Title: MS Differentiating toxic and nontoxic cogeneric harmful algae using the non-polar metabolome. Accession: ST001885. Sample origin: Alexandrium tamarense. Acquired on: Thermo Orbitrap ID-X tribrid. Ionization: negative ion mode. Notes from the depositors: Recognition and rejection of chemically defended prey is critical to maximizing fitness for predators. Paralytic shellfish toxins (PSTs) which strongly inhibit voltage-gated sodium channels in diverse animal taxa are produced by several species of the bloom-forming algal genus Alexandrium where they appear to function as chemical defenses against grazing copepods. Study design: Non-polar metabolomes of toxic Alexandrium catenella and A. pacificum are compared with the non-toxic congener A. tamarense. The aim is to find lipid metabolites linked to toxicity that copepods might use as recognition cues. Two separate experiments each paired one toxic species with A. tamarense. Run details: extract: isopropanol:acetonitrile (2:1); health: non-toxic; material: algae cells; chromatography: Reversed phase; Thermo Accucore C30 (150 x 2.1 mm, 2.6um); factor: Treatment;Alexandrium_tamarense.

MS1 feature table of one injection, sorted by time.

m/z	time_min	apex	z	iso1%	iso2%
308.998	1.06	1.1e5	-	-	-
323.013	1.06	1.0e5	-	-	-
297.125	1.07	4.1e5	1	25	-
239.144	1.07	1.8e5	-	-	-
291.161	1.07	1.6e5	-	-	-
261.150	1.07	1.3e5	-	-	-
174.956	1.08	3.1e5	-	-	-
599.307	1.08	1.6e5	-	-	-
251.133	1.08	1.2e5	-	-	-
223.134	1.08	1.2e5	-	-	-
355.176	1.08	1.0e5	-	-	-
535.232	1.09	2.4e5	-	-	-
488.239	1.09	2.0e5	1	39	-
241.145	1.09	1.1e5	-	-	-
387.286	1.10	4.7e5	1	24	-
465.159	1.10	1.7e5	-	-	-
236.106	1.10	1.5e5	-	-	-
493.318	1.10	1.3e5	-	-	-
221.155	1.11	1.0e5	-	-	-
309.207	1.12	4.1e5	-	-	-
295.137	1.12	2.4e5	-	-	-
407.169	1.12	1.9e5	-	-	-
337.238	1.12	1.3e5	-	-	-
1103.679	1.12	1.2e5	1	57	-
333.207	1.12	1.0e5	-	-	-
661.338	1.13	5.8e5	-	-	-
419.169	1.13	1.1e5	-	-	-
201.802	1.13	5.7e5	-	-	-
160.842	1.13	4.3e5	-	-	-
162.839	1.13	4.0e5	-	-	-
574.038	1.13	1.4e5	-	-	-
807.490	1.13	1.4e5	-	-	-
512.961	1.14	4.4e5	-	-	-
267.114	1.14	2.1e5	-	-	-
529.258	1.14	2.1e5	-	-	-
174.829	1.14	1.6e5	-	-	-
239.129	1.14	1.2e5	-	-	-
422.159	1.14	1.1e5	-	-	-
421.239	1.14	1.0e5	-	-	-
1067.702	1.15	3.8e5	1	60	32
172.830	1.15	3.7e5	-	-	-
283.138	1.15	2.4e5	-	-	-
454.245	1.15	1.2e5	-	-	-
468.971	1.15	1.2e5	-	-	-
605.138	1.15	1.1e5	-	-	-
1115.705	1.16	2.8e5	-	-	-
174.827	1.16	1.1e5	-	-	-
525.239	1.16	1.1e5	-	-	-
667.309	1.16	1.0e5	-	-	-
421.155	1.17	5.4e5	-	-	-
242.083	1.17	4.7e5	-	-	-
172.832	1.17	1.6e5	-	-	-
545.163	1.17	1.6e5	-	-	-
435.239	1.17	1.2e5	-	-	-
168.836	1.18	3.9e5	-	-	-
707.305	1.18	3.3e5	1	44	30
441.192	1.18	2.6e5	-	-	-
421.223	1.18	2.3e5	1	35	-
785.322	1.18	2.3e5	-	-	-
289.181	1.18	1.9e5	-	-	-
423.152	1.18	1.6e5	-	-	-
661.396	1.18	1.5e5	1	49	-
405.017	1.18	1.4e5	-	-	-
555.169	1.18	1.2e5	-	-	-
590.250	1.18	1.1e5	1	38	-
259.171	1.18	1.0e5	-	-	-
673.343	1.19	1.6e5	-	-	-
781.287	1.19	1.0e5	-	-	-
403.213	1.20	2.1e5	-	-	-
327.135	1.20	1.6e5	-	-	-
459.203	1.20	1.1e5	-	-	-
249.150	1.21	3.4e5	1	17	-
786.325	1.21	1.3e5	-	-	-
671.328	1.22	3.1e5	-	-	-
651.333	1.22	1.2e5	-	-	-
259.002	1.22	1.1e5	-	-	-
339.217	1.23	1.9e5	1	28	-
311.223	1.23	1.8e5	-	-	-
237.150	1.23	1.1e5	-	-	-
200.859	1.23	1.1e5	-	-	-
263.166	1.24	2.4e5	-	-	-
1055.507	1.24	1.7e5	1	72	-
937.484	1.24	1.5e5	-	-	-
831.312	1.24	1.1e5	-	-	-
1082.722	1.24	1.0e5	-	-	-
552.319	1.25	5.3e5	1	34	-
1127.724	1.25	3.6e5	1	62	37
671.328	1.25	3.4e5	1	37	-
360.275	1.25	1.5e5	-	-	-
395.199	1.25	1.3e5	-	-	-
345.183	1.25	1.2e5	-	-	-
1025.497	1.25	1.0e5	-	-	-
305.176	1.25	3.0e5	-	-	-
969.489	1.25	1.1e5	1	57	-
1391.687	1.26	2.1e5	1	62	-
325.202	1.26	1.3e5	-	-	-
509.332	1.26	1.1e5	-	-	-
208.098	1.27	6.8e5	1	14	-
799.376	1.27	3.4e5	1	41	-
674.337	1.27	1.6e5	1	54	-
787.376	1.27	1.5e5	-	-	-
313.239	1.27	1.1e5	-	-	-
1393.702	1.28	6.2e5	-	-	-
833.328	1.28	3.6e5	1	56	21
711.318	1.28	2.4e5	-	-	-
736.340	1.28	1.7e5	-	-	-
837.353	1.28	1.6e5	1	77	-
1396.711	1.28	1.1e5	-	-	-
877.459	1.28	1.0e5	-	-	-
943.525	1.28	1.0e5	-	-	-
309.153	1.29	3.3e5	1	32	-
759.216	1.29	2.7e5	1	60	-
1348.700	1.29	1.6e5	-	-	-
266.148	1.29	1.2e5	-	-	-
518.968	1.30	1.5e5	-	-	-
298.152	1.30	1.0e5	-	-	-
939.499	1.31	5.8e5	1	47	15
1116.709	1.31	2.4e5	1	33	-
360.226	1.31	2.0e5	-	-	-
379.195	1.31	1.5e5	-	-	-
585.346	1.31	1.2e5	-	-	-
871.397	1.31	1.1e5	-	-	-
703.205	1.31	1.0e5	-	-	-
1394.705	1.32	4.5e5	1	47	-
1347.696	1.32	1.9e5	-	-	-
1053.492	1.32	1.9e5	1	60	-
849.308	1.32	1.3e5	-	-	-
353.233	1.32	1.2e5	-	-	-
791.280	1.32	1.0e5	-	-	-
299.149	1.33	6.1e5	1	15	-
787.325	1.33	1.5e5	1	69	-
723.360	1.33	1.5e5	-	-	-
776.267	1.33	1.1e5	-	-	-
554.333	1.34	6.8e5	1	28	-
357.207	1.34	2.5e5	1	36	-
617.351	1.34	2.1e5	1	36	-
1057.469	1.34	2.0e5	-	-	-
894.404	1.34	1.1e5	-	-	-
365.197	1.35	2.9e5	-	-	-
173.435	1.35	1.8e5	-	-	-
311.202	1.35	1.7e5	-	-	-
239.068	1.35	1.3e5	-	-	-
531.282	1.35	1.2e5	-	-	-
293.140	1.35	1.1e5	-	-	-
341.187	1.35	1.1e5	-	-	-
775.431	1.36	3.8e5	1	43	-
543.283	1.36	3.4e5	-	-	-
307.159	1.36	2.3e5	-	-	-
1151.632	1.36	1.3e5	1	67	-
492.319	1.36	1.2e5	-	-	-
1229.633	1.37	3.2e5	1	66	29
1013.454	1.37	1.8e5	1	63	-
987.524	1.37	2.1e5	-	-	-
893.400	1.37	2.0e5	-	-	-
899.477	1.38	1.9e5	-	-	-
548.254	1.39	1.9e5	-	-	-
667.264	1.39	1.7e5	1	39	-
741.370	1.39	1.3e5	-	-	-
544.286	1.39	1.2e5	-	-	-
1020.562	1.39	1.1e5	-	-	-
277.145	1.39	1.1e5	-	-	-
652.297	1.39	1.1e5	-	-	-
553.267	1.39	1.1e5	-	-	-
763.355	1.39	1.1e5	-	-	-
547.260	1.39	1.0e5	-	-	-
294.216	1.40	2.8e5	-	-	-
671.264	1.40	2.1e5	-	-	-
841.386	1.40	1.9e5	1	45	-
173.436	1.40	1.6e5	-	-	-
635.307	1.40	1.3e5	-	-	-
1055.536	1.40	1.2e5	1	66	-
475.167	1.40	1.2e5	-	-	-
681.312	1.40	1.1e5	-	-	-
413.182	1.40	1.1e5	-	-	-
536.345	1.41	5.3e5	1	24	-
829.387	1.41	4.7e5	1	41	17
833.403	1.41	4.3e5	1	39	-
1127.724	1.41	4.2e5	1	77	27
253.093	1.41	1.7e5	-	-	-
767.401	1.41	1.5e5	-	-	-
323.223	1.41	1.2e5	-	-	-
657.206	1.41	1.1e5	-	-	-
937.444	1.41	1.1e5	1	78	-
803.386	1.41	1.0e5	-	-	-
546.257	1.42	6.3e5	-	-	-
365.269	1.42	3.0e5	-	-	-
1019.559	1.42	2.7e5	-	-	-
355.191	1.42	2.2e5	-	-	-
275.169	1.42	2.0e5	-	-	-
273.187	1.42	1.9e5	-	-	-
803.495	1.42	1.7e5	1	64	-
477.323	1.42	1.5e5	-	-	-
765.370	1.42	1.2e5	-	-	-
739.355	1.42	1.2e5	-	-	-
391.001	1.42	1.1e5	-	-	-
897.413	1.42	1.1e5	-	-	-
453.265	1.42	1.0e5	-	-	-
817.387	1.43	3.5e5	1	51	16
439.190	1.43	2.5e5	1	38	32
895.416	1.43	1.9e5	-	-	-
1038.500	1.43	1.9e5	-	-	-
1081.718	1.43	1.6e5	1	71	50
815.371	1.43	1.4e5	-	-	-
589.143	1.43	1.4e5	-	-	-
529.259	1.43	1.2e5	-	-	-
592.264	1.43	1.1e5	-	-	-
639.335	1.43	1.1e5	-	-	-
467.245	1.43	1.1e5	-	-	-
693.401	1.43	1.0e5	-	-	-
1016.617	1.44	5.0e5	1	59	-
323.168	1.44	3.9e5	-	-	-
967.455	1.44	1.5e5	-	-	-
835.467	1.44	1.5e5	-	-	-
627.211	1.44	1.2e5	-	-	-
645.343	1.45	2.0e5	-	-	-
855.402	1.45	1.9e5	1	59	-
479.266	1.45	1.8e5	-	-	-
317.116	1.45	1.6e5	-	-	-
463.271	1.45	1.4e5	-	-	-
317.212	1.45	1.3e5	-	-	-
1129.720	1.45	1.3e5	1	87	-
610.286	1.45	1.3e5	-	-	-
845.418	1.45	1.1e5	-	-	-
819.457	1.46	4.6e5	1	40	-
857.418	1.46	3.9e5	1	53	-
568.963	1.46	1.1e5	-	-	-
873.428	1.47	2.5e5	-	-	-
508.341	1.47	1.9e5	-	-	-
893.454	1.47	1.9e5	1	65	-
896.419	1.47	1.4e5	-	-	-
1007.486	1.47	1.3e5	-	-	-
836.471	1.47	1.2e5	-	-	-
791.386	1.47	1.2e5	-	-	-
677.406	1.47	1.0e5	-	-	-
1041.520	1.47	1.0e5	-	-	-
1067.580	1.48	4.0e5	1	61	-
415.318	1.48	2.3e5	1	28	-
705.360	1.48	1.7e5	1	50	-
911.429	1.48	1.6e5	1	56	-
805.402	1.48	1.5e5	1	45	-
923.429	1.48	1.2e5	-	-	-
672.203	1.48	1.2e5	-	-	-
200.859	1.48	1.2e5	-	-	-
455.281	1.48	1.1e5	-	-	-
707.328	1.48	1.1e5	-	-	-
291.197	1.49	4.8e5	1	20	-
637.323	1.49	4.2e5	1	49	-
279.164	1.49	4.0e5	-	-	-
891.439	1.49	2.9e5	1	61	-
170.833	1.49	2.7e5	-	-	-
168.836	1.49	1.9e5	-	-	-
172.830	1.49	1.7e5	-	-	-
369.147	1.49	1.5e5	-	-	-
843.402	1.49	1.0e5	-	-	-
825.474	1.49	3.9e5	-	-	-
601.356	1.49	2.8e5	1	37	-
751.406	1.49	2.6e5	-	-	-
671.163	1.49	2.4e5	1	34	-
395.259	1.49	1.9e5	1	38	-
625.323	1.49	1.6e5	-	-	-
379.156	1.49	1.3e5	-	-	-
643.289	1.49	1.2e5	-	-	-
553.168	1.49	1.2e5	-	-	-
1011.536	1.49	1.1e5	-	-	-
863.444	1.49	1.1e5	-	-	-
575.290	1.49	1.0e5	-	-	-
314.168	1.50	3.3e5	-	-	-
275.202	1.50	3.0e5	-	-	-
721.365	1.50	2.1e5	-	-	-
790.448	1.50	1.9e5	1	43	-
725.379	1.50	1.6e5	-	-	-
889.423	1.50	1.5e5	-	-	-
233.155	1.50	1.1e5	-	-	-
821.473	1.51	4.4e5	1	55	-
623.344	1.51	2.2e5	-	-	-
536.233	1.51	1.5e5	-	-	-
1069.596	1.52	3.3e5	1	68	22
574.286	1.52	3.3e5	-	-	-
1037.497	1.52	2.8e5	-	-	-
899.475	1.52	2.3e5	1	71	-
801.480	1.52	2.2e5	1	60	-
639.335	1.52	1.9e5	-	-	-
1020.639	1.53	3.3e5	1	26	-
671.200	1.53	3.0e5	-	-	-
688.425	1.53	2.6e5	1	43	-
721.365	1.53	1.8e5	-	-	-
1284.803	1.53	1.6e5	-	-	-
826.477	1.53	1.2e5	-	-	-
1025.479	1.54	4.1e5	1	58	25
653.318	1.54	3.3e5	1	34	-
422.255	1.54	3.1e5	1	26	-
827.407	1.54	1.4e5	-	-	-
1233.839	1.54	1.1e5	1	68	-
671.349	1.55	5.2e5	1	39	-
633.303	1.55	2.7e5	1	49	-
669.383	1.55	2.0e5	1	31	-
612.302	1.55	1.3e5	-	-	-
1071.502	1.55	1.3e5	-	-	-
376.249	1.55	1.2e5	-	-	-
1479.969	1.55	1.2e5	1	94	-
315.254	1.55	1.2e5	-	-	-
560.343	1.56	3.7e5	-	-	-
837.483	1.56	2.1e5	1	67	-
291.161	1.56	1.9e5	-	-	-
747.281	1.56	1.7e5	1	55	-
653.382	1.56	1.3e5	-	-	-
1285.807	1.56	1.2e5	-	-	-
752.410	1.56	1.2e5	-	-	-
544.745	1.56	1.0e5	-	-	-
326.187	1.57	4.4e5	-	-	-
405.228	1.57	4.0e5	1	33	-
354.203	1.57	2.7e5	-	-	-
353.233	1.57	2.4e5	-	-	-
312.168	1.57	1.7e5	-	-	-
545.148	1.57	1.7e5	-	-	-
1217.860	1.57	1.6e5	1	72	-
933.434	1.57	1.5e5	-	-	-
490.243	1.57	1.4e5	-	-	-
870.421	1.57	1.1e5	-	-	-
1118.664	1.57	1.0e5	1	56	-
463.216	1.58	5.4e5	1	30	-
496.306	1.58	4.1e5	1	32	30
422.230	1.58	3.5e5	-	-	-
401.254	1.58	2.1e5	-	-	-
951.689	1.58	1.8e5	1	48	-
542.747	1.58	1.4e5	-	-	-
1065.667	1.58	1.0e5	1	72	-
413.270	1.59	2.1e5	-	-	-
543.148	1.59	1.4e5	1	41	-
574.320	1.60	3.5e5	1	30	-
941.661	1.60	1.5e5	-	-	-
863.426	1.60	1.3e5	-	-	-
561.347	1.60	1.1e5	-	-	-
872.535	1.60	1.1e5	-	-	-
609.256	1.60	1.1e5	-	-	-
479.212	1.60	1.0e5	-	-	-
1067.701	1.61	2.8e5	1	71	32
679.333	1.61	2.1e5	1	42	-
173.436	1.61	1.3e5	-	-	-
897.439	1.61	1.2e5	-	-	-
786.520	1.61	1.2e5	1	50	-
775.391	1.61	1.0e5	1	51	-
323.013	1.61	1.0e5	-	-	-
477.271	1.61	4.6e5	-	-	-
667.333	1.61	4.2e5	-	-	-
618.960	1.61	1.6e5	-	-	-
747.360	1.61	1.1e5	-	-	-
359.222	1.62	6.2e5	1	26	-
693.349	1.62	2.4e5	1	43	-
869.418	1.62	1.6e5	-	-	-
874.431	1.62	1.3e5	-	-	-
744.954	1.62	1.0e5	-	-	-
861.410	1.63	3.6e5	-	-	-
655.333	1.63	3.1e5	1	45	-
383.223	1.63	2.6e5	-	-	-
590.354	1.63	1.9e5	1	46	-
821.321	1.63	1.7e5	-	-	-
660.375	1.63	1.6e5	-	-	-
297.222	1.63	1.4e5	-	-	-
355.019	1.63	1.2e5	-	-	-
685.179	1.63	1.2e5	-	-	-
341.004	1.63	1.2e5	-	-	-
1041.474	1.63	1.0e5	-	-	-
580.271	1.63	1.0e5	-	-	-
249.150	1.64	1.9e5	-	-	-
295.228	1.64	1.7e5	-	-	-
668.337	1.64	1.5e5	-	-	-
728.423	1.65	1.5e5	-	-	-
618.385	1.65	1.5e5	1	48	-
455.014	1.65	1.0e5	-	-	-
695.365	1.67	3.3e5	-	-	-
441.253	1.67	3.2e5	-	-	-
883.434	1.67	2.3e5	1	51	-
346.144	1.67	1.0e5	-	-	-
799.376	1.68	2.8e5	1	36	-
435.312	1.68	2.6e5	-	-	-
566.354	1.68	2.3e5	-	-	-
618.960	1.68	2.1e5	-	-	-
532.257	1.68	1.6e5	1	40	-
749.375	1.68	1.5e5	-	-	-
951.460	1.68	1.0e5	-	-	-
411.254	1.69	4.8e5	1	27	-
466.295	1.69	3.3e5	1	24	31
736.323	1.69	1.1e5	-	-	-
397.238	1.70	3.8e5	1	35	-
771.381	1.70	2.5e5	1	50	-
661.338	1.70	2.4e5	1	29	-
696.368	1.70	1.5e5	-	-	-
373.010	1.70	1.3e5	-	-	-
596.336	1.71	5.7e5	1	36	32
907.434	1.71	2.2e5	1	54	-
705.349	1.71	1.6e5	-	-	-
381.264	1.71	1.6e5	-	-	-
532.350	1.71	1.4e5	1	36	-
674.352	1.72	4.9e5	1	46	-
1144.680	1.72	3.6e5	1	76	30
788.975	1.72	3.1e5	-	-	-
854.546	1.72	2.1e5	1	61	-
690.386	1.72	1.7e5	-	-	-
1447.919	1.72	1.7e5	-	-	-
